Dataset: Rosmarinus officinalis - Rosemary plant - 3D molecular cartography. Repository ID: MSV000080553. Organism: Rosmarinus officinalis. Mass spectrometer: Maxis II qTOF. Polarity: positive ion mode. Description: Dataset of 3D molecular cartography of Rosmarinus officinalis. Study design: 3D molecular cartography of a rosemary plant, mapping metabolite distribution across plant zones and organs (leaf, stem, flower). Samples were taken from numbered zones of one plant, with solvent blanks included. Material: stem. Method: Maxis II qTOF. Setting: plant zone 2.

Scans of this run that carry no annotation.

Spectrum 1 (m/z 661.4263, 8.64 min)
INTENSE (over 50%):
344.1913, 616.3731, 286.1935, 284.1790
MODERATE (10 to 50%):
260.1291, 304.2155, 229.1111, 285.1819, 658.0267, 197.1732, 289.0421
FAINT (up to 10%):
286.1529

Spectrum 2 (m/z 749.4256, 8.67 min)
INTENSE (over 50%):
471.2306, 527.2907
MODERATE (10 to 50%):
581.2410, 415.1741, 731.4246, 563.2214, 163.1101, 619.3011, 472.2330, 564.2342, 675.3578, 516.5898, 528.2856
FAINT (up to 10%):
205.1353, 231.1016, 637.3099, 675.4075, 416.1799

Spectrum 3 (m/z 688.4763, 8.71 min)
INTENSE (over 50%):
688.4736
MODERATE (10 to 50%):
516.3335, 215.1698
FAINT (up to 10%):
226.1245, 252.1631, 404.1948, 628.4492, 262.1311

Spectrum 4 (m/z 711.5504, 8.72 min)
INTENSE (over 50%):
711.5491
MODERATE (10 to 50%):
234.1462, 494.3474, 666.2078, 295.0083
FAINT (up to 10%):
308.1680

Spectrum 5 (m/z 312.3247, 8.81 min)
INTENSE (over 50%):
312.3217
MODERATE (10 to 50%):
161.1050, 133.9778
FAINT (up to 10%):
150.7474, 144.2746

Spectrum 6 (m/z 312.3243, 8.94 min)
INTENSE (over 50%):
312.3273
MODERATE (10 to 50%):
153.7152, 242.2519
FAINT (up to 10%):
187.3747, 132.6395

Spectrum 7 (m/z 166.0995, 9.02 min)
INTENSE (over 50%):
166.0966
MODERATE (10 to 50%):
124.0861, 125.0727
FAINT (up to 10%):
125.1019, 146.1265, 148.0853, 107.0606, 139.0835

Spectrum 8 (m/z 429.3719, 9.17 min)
INTENSE (over 50%):
429.3760, 165.0918
MODERATE (10 to 50%):
164.9199

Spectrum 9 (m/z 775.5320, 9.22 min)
INTENSE (over 50%):
775.5413
MODERATE (10 to 50%):
519.2820
FAINT (up to 10%):
445.1330, 444.1730, 446.0269, 442.5029

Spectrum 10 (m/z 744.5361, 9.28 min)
INTENSE (over 50%):
744.5394
MODERATE (10 to 50%):
308.1447, 416.2822, 684.5067
FAINT (up to 10%):
632.4175

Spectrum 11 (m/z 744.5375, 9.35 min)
INTENSE (over 50%):
744.5417
MODERATE (10 to 50%):
684.5208
FAINT (up to 10%):
329.8341, 244.1243, 460.2711, 632.4317, 216.1475

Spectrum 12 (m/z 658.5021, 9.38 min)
INTENSE (over 50%):
658.4949
MODERATE (10 to 50%):
649.8759, 546.3762, 209.0729
FAINT (up to 10%):
523.3149, 546.4120

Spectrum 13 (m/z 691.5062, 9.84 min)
INTENSE (over 50%):
691.5091
MODERATE (10 to 50%):
579.3785

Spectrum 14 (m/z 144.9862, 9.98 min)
INTENSE (over 50%):
121.9666
MODERATE (10 to 50%):
144.9826, 131.9623, 103.9540
FAINT (up to 10%):
121.9896, 89.9975

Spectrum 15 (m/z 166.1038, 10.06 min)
INTENSE (over 50%):
124.0862
FAINT (up to 10%):
108.0771, 107.0585, 81.0422, 84.0420, 77.8949, 125.0851, 124.8762

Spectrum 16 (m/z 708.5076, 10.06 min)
INTENSE (over 50%):
439.1970, 663.4539, 708.5043, 495.2603, 327.0715
MODERATE (10 to 50%):
383.1379, 664.4595, 551.3210, 496.2584, 607.4014, 327.0193, 384.1329, 306.0833, 608.3806
FAINT (up to 10%):
667.1185, 645.6009, 671.4902, 440.6927

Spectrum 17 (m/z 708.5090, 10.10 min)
INTENSE (over 50%):
663.4487, 708.5048
MODERATE (10 to 50%):
495.2631, 607.3801, 551.3273, 439.1977, 383.1362, 664.4453, 327.0803
FAINT (up to 10%):
608.3986, 496.2761, 552.3211

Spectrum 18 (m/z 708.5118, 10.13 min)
INTENSE (over 50%):
663.4507, 708.5112
MODERATE (10 to 50%):
495.2671, 607.3842, 551.3186, 439.2034, 383.1463, 664.4594, 496.2708
FAINT (up to 10%):
327.0709, 251.0446, 608.3986, 495.3359

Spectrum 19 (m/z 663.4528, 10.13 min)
INTENSE (over 50%):
495.2637, 551.3210, 663.4453
MODERATE (10 to 50%):
327.0821, 439.1993, 607.3856, 383.1257, 496.2735, 440.1935, 520.8826
FAINT (up to 10%):
438.9473, 328.0854, 251.0434, 495.9926, 552.3135, 492.3555, 552.3463, 495.5809

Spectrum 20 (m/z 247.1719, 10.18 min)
INTENSE (over 50%):
124.0861
MODERATE (10 to 50%):
206.1378
FAINT (up to 10%):
229.1418, 201.0617, 189.1068, 205.0958, 206.1591, 107.0604

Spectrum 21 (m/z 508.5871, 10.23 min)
INTENSE (over 50%):
508.5864
MODERATE (10 to 50%):
508.5382

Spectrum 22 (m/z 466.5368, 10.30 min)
INTENSE (over 50%):
466.5354
MODERATE (10 to 50%):
331.1569

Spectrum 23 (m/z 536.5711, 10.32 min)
INTENSE (over 50%):
536.5732
MODERATE (10 to 50%):
157.1444, 284.3253, 256.2597, 372.7318, 266.2849

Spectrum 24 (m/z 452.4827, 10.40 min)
INTENSE (over 50%):
452.4871, 132.9883

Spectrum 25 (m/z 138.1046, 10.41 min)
INTENSE (over 50%):
138.1042
MODERATE (10 to 50%):
123.0879
FAINT (up to 10%):
120.0456

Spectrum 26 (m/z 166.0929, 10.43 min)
INTENSE (over 50%):
124.0842
MODERATE (10 to 50%):
125.0706, 108.0596, 149.0789, 148.1096
FAINT (up to 10%):
133.0143
